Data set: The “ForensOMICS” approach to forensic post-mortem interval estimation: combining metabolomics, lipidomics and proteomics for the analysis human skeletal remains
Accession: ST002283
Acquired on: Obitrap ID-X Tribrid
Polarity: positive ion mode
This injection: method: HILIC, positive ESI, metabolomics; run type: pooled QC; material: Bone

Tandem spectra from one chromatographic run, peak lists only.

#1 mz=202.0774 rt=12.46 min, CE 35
| m/z | rel. int. |
|---|---|
| 77.9627 | 3 |
| 82.9263 | 3 |
| 86.0961 | 3 |
| 92.9243 | 3 |
| 113.0763 | 3 |
| 179.7982 | 3 |
| 202.0772 | 100 |

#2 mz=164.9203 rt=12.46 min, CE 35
| m/z | rel. int. |
|---|---|
| 59.0618 | 58 |
| 61.6858 | 55 |
| 69.2209 | 58 |
| 77.7977 | 56 |
| 101.4028 | 56 |
| 105.4802 | 57 |
| 107.6370 | 61 |
| 158.5743 | 61 |
| 164.9203 | 100 |

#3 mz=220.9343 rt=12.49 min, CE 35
| m/z | rel. int. |
|---|---|
| 90.9762 | 100 |
| 110.4662 | 37 |
| 132.5017 | 38 |
| 147.3350 | 53 |
| 147.3431 | 62 |
| 147.3515 | 69 |
| 147.3599 | 100 |
| 147.3686 | 74 |
| 147.3762 | 46 |
| 173.4583 | 100 |

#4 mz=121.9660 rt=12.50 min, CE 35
| m/z | rel. int. |
|---|---|
| 93.0569 | 100 |
| 94.0649 | 55 |
| 97.0812 | 36 |

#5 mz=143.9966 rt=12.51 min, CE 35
| m/z | rel. int. |
|---|---|
| 50.7014 | 36 |
| 53.0869 | 38 |
| 66.0934 | 36 |
| 71.7978 | 35 |
| 84.1909 | 36 |
| 93.7722 | 35 |
| 98.0960 | 100 |
| 98.1869 | 44 |
| 101.9645 | 47 |
| 128.4678 | 35 |

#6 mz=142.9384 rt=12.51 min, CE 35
| m/z | rel. int. |
|---|---|
| 53.4635 | 67 |
| 56.8241 | 71 |
| 57.0655 | 69 |
| 66.4545 | 73 |
| 66.6612 | 72 |
| 87.7160 | 67 |
| 89.5208 | 85 |
| 108.8258 | 72 |
| 113.4638 | 70 |
| 118.9671 | 100 |

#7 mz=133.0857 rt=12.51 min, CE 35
| m/z | rel. int. |
|---|---|
| 55.3654 | 37 |
| 57.1780 | 33 |
| 59.4712 | 28 |
| 61.4823 | 32 |
| 63.7499 | 33 |
| 64.5969 | 32 |
| 67.3092 | 39 |
| 72.0805 | 100 |
| 74.3530 | 33 |
| 96.2535 | 37 |

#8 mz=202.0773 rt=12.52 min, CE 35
| m/z | rel. int. |
|---|---|
| 53.9401 | 4 |
| 53.9898 | 3 |
| 97.0591 | 3 |
| 114.8643 | 3 |
| 115.0230 | 4 |
| 202.0772 | 100 |

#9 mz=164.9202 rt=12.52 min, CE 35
| m/z | rel. int. |
|---|---|
| 61.1874 | 63 |
| 64.6999 | 68 |
| 75.9944 | 68 |
| 77.9431 | 62 |
| 78.2925 | 73 |
| 164.9203 | 100 |

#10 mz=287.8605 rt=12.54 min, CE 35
| m/z | rel. int. |
|---|---|
| 57.9519 | 70 |
| 186.2069 | 78 |
| 193.2186 | 100 |
| 196.9992 | 78 |

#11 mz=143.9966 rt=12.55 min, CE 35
| m/z | rel. int. |
|---|---|
| 98.0961 | 100 |
| 116.9714 | 67 |
| 120.9644 | 62 |
| 134.0000 | 57 |

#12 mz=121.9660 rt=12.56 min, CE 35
| m/z | rel. int. |
|---|---|
| 93.0570 | 75 |
| 94.0648 | 100 |
| 115.1453 | 38 |

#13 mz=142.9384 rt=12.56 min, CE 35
| m/z | rel. int. |
|---|---|
| 50.9882 | 78 |
| 68.9877 | 87 |
| 72.0988 | 88 |
| 75.0446 | 90 |
| 84.8999 | 100 |

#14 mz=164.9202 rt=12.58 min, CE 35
| m/z | rel. int. |
|---|---|
| 55.1361 | 92 |
| 61.5788 | 86 |
| 69.8895 | 100 |
| 80.6265 | 79 |
| 80.7908 | 97 |
| 83.5420 | 87 |
| 91.7457 | 100 |
| 144.1866 | 97 |

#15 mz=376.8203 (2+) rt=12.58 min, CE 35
| m/z | rel. int. |
|---|---|
| 147.3481 | 40 |
| 147.3571 | 93 |
| 147.3660 | 54 |
| 147.3751 | 48 |
| 173.4620 | 63 |
| 220.7399 | 44 |
| 278.8516 | 43 |
| 296.8629 | 100 |
| 603.1586 | 45 |
| 621.7029 | 39 |

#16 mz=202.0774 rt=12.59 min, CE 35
| m/z | rel. int. |
|---|---|
| 60.8015 | 3 |
| 87.7453 | 3 |
| 91.4541 | 4 |
| 102.0908 | 5 |
| 105.1802 | 3 |
| 109.8132 | 3 |
| 173.4589 | 23 |
| 202.0771 | 100 |

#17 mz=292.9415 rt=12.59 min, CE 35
| m/z | rel. int. |
|---|---|
| 101.0593 | 100 |
| 190.2066 | 41 |
| 208.0912 | 47 |
| 247.1750 | 43 |
| 247.2407 | 47 |

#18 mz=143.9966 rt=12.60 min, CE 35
| m/z | rel. int. |
|---|---|
| 58.3620 | 52 |
| 73.1687 | 45 |
| 84.9594 | 56 |
| 98.0961 | 100 |
| 122.1724 | 40 |

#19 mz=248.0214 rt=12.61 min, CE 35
| m/z | rel. int. |
|---|---|
| 66.9026 | 81 |
| 123.1445 | 100 |
| 161.1171 | 82 |
| 161.9159 | 78 |

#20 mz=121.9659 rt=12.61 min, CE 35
| m/z | rel. int. |
|---|---|
| 53.9463 | 30 |
| 80.0492 | 75 |
| 93.0570 | 72 |
| 94.0648 | 100 |

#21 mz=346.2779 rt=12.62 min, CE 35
| m/z | rel. int. |
|---|---|
| 75.0257 | 48 |
| 93.0363 | 100 |
| 112.8791 | 11 |
| 117.0725 | 32 |
| 187.8342 | 11 |
| 286.2193 | 16 |
| 304.2298 | 97 |

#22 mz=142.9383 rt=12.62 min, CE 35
| m/z | rel. int. |
|---|---|
| 57.1247 | 90 |
| 63.9030 | 95 |
| 69.1282 | 100 |
| 85.2838 | 81 |
| 91.1851 | 93 |
| 101.7948 | 86 |
| 106.5193 | 84 |
| 117.6887 | 84 |
| 132.2171 | 85 |
| 139.3048 | 89 |

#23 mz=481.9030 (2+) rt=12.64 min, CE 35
| m/z | rel. int. |
|---|---|
| 147.3504 | 28 |
| 147.3593 | 33 |
| 147.3687 | 27 |
| 147.3772 | 26 |
| 173.4561 | 37 |
| 268.9405 | 26 |
| 269.9254 | 100 |
| 366.9095 | 32 |
| 515.4695 | 23 |
| 877.6589 | 24 |

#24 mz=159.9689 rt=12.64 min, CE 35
| m/z | rel. int. |
|---|---|
| 52.9424 | 36 |
| 65.0977 | 35 |
| 75.0637 | 39 |
| 92.0523 | 100 |
| 93.0363 | 93 |
| 107.0145 | 35 |

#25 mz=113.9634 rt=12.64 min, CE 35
| m/z | rel. int. |
|---|---|
| 67.0289 | 100 |
| 70.0765 | 63 |
| 86.0598 | 65 |
| 90.9475 | 80 |

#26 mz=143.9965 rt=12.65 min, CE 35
| m/z | rel. int. |
|---|---|
| 52.0295 | 37 |
| 75.8883 | 33 |
| 84.9595 | 36 |
| 98.0961 | 100 |
| 99.1095 | 30 |
| 113.0245 | 35 |
| 120.9646 | 33 |

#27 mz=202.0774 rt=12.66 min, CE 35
| m/z | rel. int. |
|---|---|
| 66.0981 | 3 |
| 79.9471 | 4 |
| 102.0909 | 4 |
| 107.0057 | 4 |
| 141.1020 | 3 |
| 202.0772 | 100 |

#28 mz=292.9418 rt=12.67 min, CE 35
| m/z | rel. int. |
|---|---|
| 70.5048 | 37 |
| 101.0593 | 70 |
| 132.7704 | 37 |
| 142.4520 | 44 |
| 173.4602 | 100 |

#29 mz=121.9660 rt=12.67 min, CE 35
| m/z | rel. int. |
|---|---|
| 80.0492 | 59 |
| 93.0569 | 65 |
| 94.0647 | 100 |

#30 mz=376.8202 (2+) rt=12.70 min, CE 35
| m/z | rel. int. |
|---|---|
| 173.4606 | 68 |
| 227.8968 | 23 |
| 296.8629 | 100 |
| 302.4768 | 27 |
| 324.9207 | 23 |
| 327.7395 | 22 |
| 467.7096 | 22 |
| 635.0607 | 27 |
| 712.0932 | 23 |
| 751.7463 | 27 |

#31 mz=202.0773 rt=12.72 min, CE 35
| m/z | rel. int. |
|---|---|
| 66.3725 | 3 |
| 77.3545 | 3 |
| 79.3313 | 4 |
| 102.0910 | 4 |
| 102.8437 | 4 |
| 143.3382 | 3 |
| 163.6534 | 3 |
| 173.4556 | 5 |
| 173.4635 | 7 |
| 202.0773 | 100 |

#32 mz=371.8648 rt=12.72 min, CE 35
| m/z | rel. int. |
|---|---|
| 89.0594 | 55 |
| 119.9537 | 30 |
| 123.1386 | 29 |
| 133.0858 | 38 |
| 139.0748 | 31 |
| 153.0350 | 32 |
| 216.0673 | 30 |
| 274.8810 | 100 |
| 275.7039 | 32 |
| 327.2010 | 33 |

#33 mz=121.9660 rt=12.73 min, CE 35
| m/z | rel. int. |
|---|---|
| 80.0492 | 49 |
| 93.0570 | 100 |
| 94.0649 | 55 |

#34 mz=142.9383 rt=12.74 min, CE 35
| m/z | rel. int. |
|---|---|
| 51.1933 | 86 |
| 51.6740 | 85 |
| 54.6827 | 81 |
| 55.0740 | 80 |
| 64.6263 | 85 |
| 76.4077 | 90 |
| 86.3087 | 100 |
| 90.2866 | 81 |
| 118.2180 | 80 |
| 138.7416 | 83 |

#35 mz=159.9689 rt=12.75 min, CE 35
| m/z | rel. int. |
|---|---|
| 62.0935 | 50 |
| 63.0469 | 56 |
| 72.1027 | 52 |
| 83.9882 | 58 |
| 92.0523 | 100 |
| 93.0363 | 54 |
| 106.8558 | 57 |

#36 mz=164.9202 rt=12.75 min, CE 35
| m/z | rel. int. |
|---|---|
| 52.9953 | 83 |
| 81.9943 | 82 |
| 84.9025 | 79 |
| 109.0878 | 100 |
| 150.9624 | 84 |
| 153.0581 | 81 |

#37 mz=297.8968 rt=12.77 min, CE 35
| m/z | rel. int. |
|---|---|
| 70.8881 | 27 |
| 87.0438 | 100 |
| 127.1126 | 29 |
| 206.0162 | 29 |
| 213.2266 | 32 |

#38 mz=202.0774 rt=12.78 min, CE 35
| m/z | rel. int. |
|---|---|
| 77.0357 | 3 |
| 100.0980 | 4 |
| 102.0910 | 4 |
| 102.8591 | 4 |
| 103.0755 | 4 |
| 108.0666 | 5 |
| 138.1486 | 4 |
| 166.1093 | 4 |
| 188.1893 | 4 |
| 202.0772 | 100 |

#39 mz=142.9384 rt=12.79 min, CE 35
| m/z | rel. int. |
|---|---|
| 58.1520 | 86 |
| 62.1332 | 77 |
| 73.1411 | 90 |
| 78.2064 | 90 |
| 123.2865 | 83 |
| 123.8698 | 100 |
| 128.1539 | 82 |

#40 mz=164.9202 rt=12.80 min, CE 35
| m/z | rel. int. |
|---|---|
| 50.2287 | 94 |
| 59.0490 | 90 |
| 64.2912 | 92 |
| 65.2367 | 93 |
| 79.3753 | 93 |
| 83.5630 | 89 |
| 86.3462 | 100 |
| 103.7252 | 89 |
| 103.9881 | 87 |
| 104.0179 | 93 |

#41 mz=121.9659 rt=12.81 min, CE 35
| m/z | rel. int. |
|---|---|
| 70.0841 | 38 |
| 80.0491 | 71 |
| 94.0648 | 100 |

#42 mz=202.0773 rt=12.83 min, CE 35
| m/z | rel. int. |
|---|---|
| 67.8816 | 3 |
| 101.1161 | 4 |
| 102.0910 | 8 |
| 121.0960 | 3 |
| 149.0129 | 3 |
| 160.8414 | 4 |
| 202.0773 | 100 |

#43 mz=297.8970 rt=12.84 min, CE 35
| m/z | rel. int. |
|---|---|
| 59.0910 | 25 |
| 87.0437 | 100 |
| 120.0037 | 29 |
| 134.1277 | 27 |
| 142.1353 | 29 |
| 146.1862 | 29 |
| 235.7960 | 28 |

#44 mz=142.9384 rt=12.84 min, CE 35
| m/z | rel. int. |
|---|---|
| 51.5946 | 70 |
| 53.8176 | 68 |
| 58.9386 | 79 |
| 59.1903 | 67 |
| 59.3224 | 74 |
| 72.6317 | 100 |
| 82.4108 | 87 |
| 98.0597 | 74 |

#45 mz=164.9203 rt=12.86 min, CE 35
| m/z | rel. int. |
|---|---|
| 59.0487 | 83 |
| 59.9060 | 78 |
| 69.0529 | 100 |
| 121.1189 | 77 |

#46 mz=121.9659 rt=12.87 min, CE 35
| m/z | rel. int. |
|---|---|
| 79.0413 | 42 |
| 79.0538 | 35 |
| 80.0493 | 44 |
| 93.0570 | 66 |
| 94.0649 | 100 |

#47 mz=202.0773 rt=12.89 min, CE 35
| m/z | rel. int. |
|---|---|
| 52.0319 | 3 |
| 80.9337 | 3 |
| 189.2316 | 3 |
| 199.0288 | 3 |
| 202.0772 | 100 |

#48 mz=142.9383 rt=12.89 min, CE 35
| m/z | rel. int. |
|---|---|
| 68.0735 | 100 |
| 99.1000 | 99 |
| 99.8505 | 97 |
| 111.1498 | 99 |

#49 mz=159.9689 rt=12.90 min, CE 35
| m/z | rel. int. |
|---|---|
| 63.8957 | 36 |
| 74.6606 | 35 |
| 80.8304 | 40 |
| 83.7667 | 32 |
| 88.2689 | 39 |
| 92.0524 | 79 |
| 93.0364 | 100 |

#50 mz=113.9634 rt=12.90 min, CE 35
| m/z | rel. int. |
|---|---|
| 67.0288 | 100 |
| 99.0836 | 38 |

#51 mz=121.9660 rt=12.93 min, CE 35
| m/z | rel. int. |
|---|---|
| 56.0540 | 26 |
| 59.9456 | 26 |
| 80.0491 | 44 |
| 93.0570 | 63 |
| 94.0648 | 100 |
| 117.8415 | 29 |

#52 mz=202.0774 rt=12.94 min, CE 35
| m/z | rel. int. |
|---|---|
| 56.3558 | 3 |
| 58.6969 | 3 |
| 68.7894 | 3 |
| 70.2206 | 3 |
| 70.3439 | 3 |
| 113.0602 | 4 |
| 151.7993 | 4 |
| 173.4546 | 6 |
| 173.4635 | 6 |
| 202.0774 | 100 |

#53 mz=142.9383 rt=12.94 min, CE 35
| m/z | rel. int. |
|---|---|
| 57.1269 | 97 |
| 67.5028 | 88 |
| 68.2973 | 96 |
| 81.5474 | 91 |
| 83.4155 | 100 |
| 95.0759 | 99 |
| 98.0264 | 97 |
| 100.2464 | 85 |
| 105.1204 | 94 |
| 127.7367 | 99 |

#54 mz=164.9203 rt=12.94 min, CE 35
| m/z | rel. int. |
|---|---|
| 60.6594 | 45 |
| 68.4175 | 46 |
| 116.1959 | 44 |
| 141.0447 | 47 |
| 147.3352 | 53 |
| 147.3456 | 57 |
| 147.3552 | 100 |
| 147.3636 | 98 |
| 147.3734 | 69 |
| 147.3825 | 53 |

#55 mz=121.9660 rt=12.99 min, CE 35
| m/z | rel. int. |
|---|---|
| 80.0493 | 63 |
| 93.0570 | 63 |
| 94.0648 | 100 |
| 116.8535 | 29 |

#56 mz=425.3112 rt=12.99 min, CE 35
| m/z | rel. int. |
|---|---|
| 114.9696 | 91 |
| 146.9425 | 99 |
| 181.9620 | 93 |
| 239.1716 | 96 |
| 346.1012 | 96 |
| 358.6544 | 100 |

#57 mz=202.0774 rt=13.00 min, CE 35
| m/z | rel. int. |
|---|---|
| 53.4102 | 4 |
| 53.5858 | 4 |
| 54.6290 | 4 |
| 82.3277 | 3 |
| 88.7682 | 3 |
| 100.5549 | 3 |
| 117.0637 | 4 |
| 173.4625 | 8 |
| 202.0773 | 100 |

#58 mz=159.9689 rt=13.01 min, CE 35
| m/z | rel. int. |
|---|---|
| 92.0524 | 74 |
| 93.0365 | 100 |
| 94.4213 | 37 |
| 99.2486 | 41 |
| 103.4720 | 39 |
| 104.4078 | 37 |
| 119.2933 | 42 |
| 119.5909 | 43 |
| 126.1603 | 49 |
| 156.7108 | 41 |

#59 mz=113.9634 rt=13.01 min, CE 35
| m/z | rel. int. |
|---|---|
| 55.9561 | 53 |
| 67.0288 | 100 |
| 91.0405 | 55 |

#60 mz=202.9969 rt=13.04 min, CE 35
| m/z | rel. int. |
|---|---|
| 82.0136 | 21 |
| 100.0240 | 100 |
| 146.1622 | 9 |
| 179.9807 | 29 |
| 197.9911 | 29 |
